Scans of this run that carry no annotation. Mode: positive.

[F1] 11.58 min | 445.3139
above 20% of base peak	443.3347 445.3131
below 20%	117.9592 133.9749 389.1802

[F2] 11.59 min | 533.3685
above 20% of base peak	336.8036 381.8003 426.7987 489.8049 533.3660
below 20%	133.9726 226.8926 280.8678 282.2803 291.8067 309.8173 318.7896 334.8083 337.8079 343.8257 352.8158 354.8156 363.7936 379.8007 399.8141 408.7905 415.8100 424.8048 444.8089 453.7851 471.7933 531.3361 531.3828

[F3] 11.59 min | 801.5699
above 20% of base peak	99.0811 117.0905 157.1239 175.1319 186.1227 233.1761 313.1999 371.2395 380.2479 389.2590 409.2666 409.7751 429.2851 438.2832 438.7884 447.2987 467.3008 496.3302 496.8346 505.3307 525.3528 525.8544 554.3785 563.3722 583.3929 621.4205 795.5411 796.5489

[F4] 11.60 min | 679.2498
above 20% of base peak	337.1045 365.1379 366.1423
below 20%	115.9638 133.9728 338.1068 467.3065

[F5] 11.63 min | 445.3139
above 20% of base peak	445.3144
below 20%	105.0364 115.9632 259.0315 315.1006 337.1070 443.3351

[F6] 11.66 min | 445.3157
above 20% of base peak	443.3338 445.3129
below 20%	115.9634 333.1100 352.6885 389.1721

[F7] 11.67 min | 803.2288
above 20% of base peak	803.2247
below 20%	99.0807 117.0918 157.1058 175.1304 186.1250 380.2510 389.2544 409.2701 438.2873 438.7958 447.2938 467.3105 496.3287 505.3351 525.3552 525.8647 554.3698 554.8732 563.3847 583.4011 612.4099 621.4171 679.4691 737.5016 738.5080 795.5394 796.5522

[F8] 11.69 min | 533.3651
above 20% of base peak	336.8026 381.8010 426.7982 489.8063 533.3662
below 20%	115.9671 133.9746 282.2872 318.7928 326.8166 334.8066 337.8081 343.8219 352.8183 354.8087 363.7933 379.8072 382.8012 399.8142 408.7881 415.8060 424.8020 442.8105 444.8037 453.7894 471.7982 531.3505 531.3885

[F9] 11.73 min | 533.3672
above 20% of base peak	336.8029 381.8005 533.3665
below 20%	115.9653 133.9744 226.8956 280.8678 282.2805 291.8054 309.8127 318.7893 337.8111 343.8185 352.8180 354.8173 379.8058 382.8020 397.7976 399.8116 408.7913 415.8049 424.8023 426.7964 444.8097 471.7922 489.8088 507.8156 531.3954

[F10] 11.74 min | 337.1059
above 20% of base peak	337.1055
below 20%	105.0336 115.9640 116.9754 117.9598 335.1891

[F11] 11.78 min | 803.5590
above 20% of base peak	803.5598
below 20%	99.0818 117.0916 175.1332 233.1770 313.1981 351.2265 380.2469 389.2472 409.2677 409.7731 438.2883 438.7911 447.2945 467.3127 467.8104 496.3333 496.8340 505.3312 525.3512 525.8589 554.3742 554.8773 583.3937 621.4211 679.4614 737.5020 795.5425

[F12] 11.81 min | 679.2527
above 20% of base peak	337.1061 365.1373 366.1382
below 20%	115.9659 133.9738 338.1102 367.1364

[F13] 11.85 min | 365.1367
above 20% of base peak	365.1369
below 20%	243.1015

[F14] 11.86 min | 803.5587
above 20% of base peak	803.5584
below 20%	117.0900 175.1333 186.1272 215.1473 233.1739 351.2276 380.2505 389.2482 409.2687 438.2874 438.7961 447.2952 467.3106 467.8042 496.3259 496.8342 525.3505 525.8456 554.3700 554.8763 583.4001 612.4152 621.4202 641.4357 679.4619 737.5032 795.5480

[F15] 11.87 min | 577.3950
above 20% of base peak	577.3941
below 20%	115.9635 223.0634 575.3887 575.4233

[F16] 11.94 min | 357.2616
above 20% of base peak	355.2814 357.2630
below 20%	105.0330 115.9642 116.9718 133.9768 135.9686 163.0753

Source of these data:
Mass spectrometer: maXis
This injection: run type: blank; method: C18 RP-UPLC maXis Impact positive mode
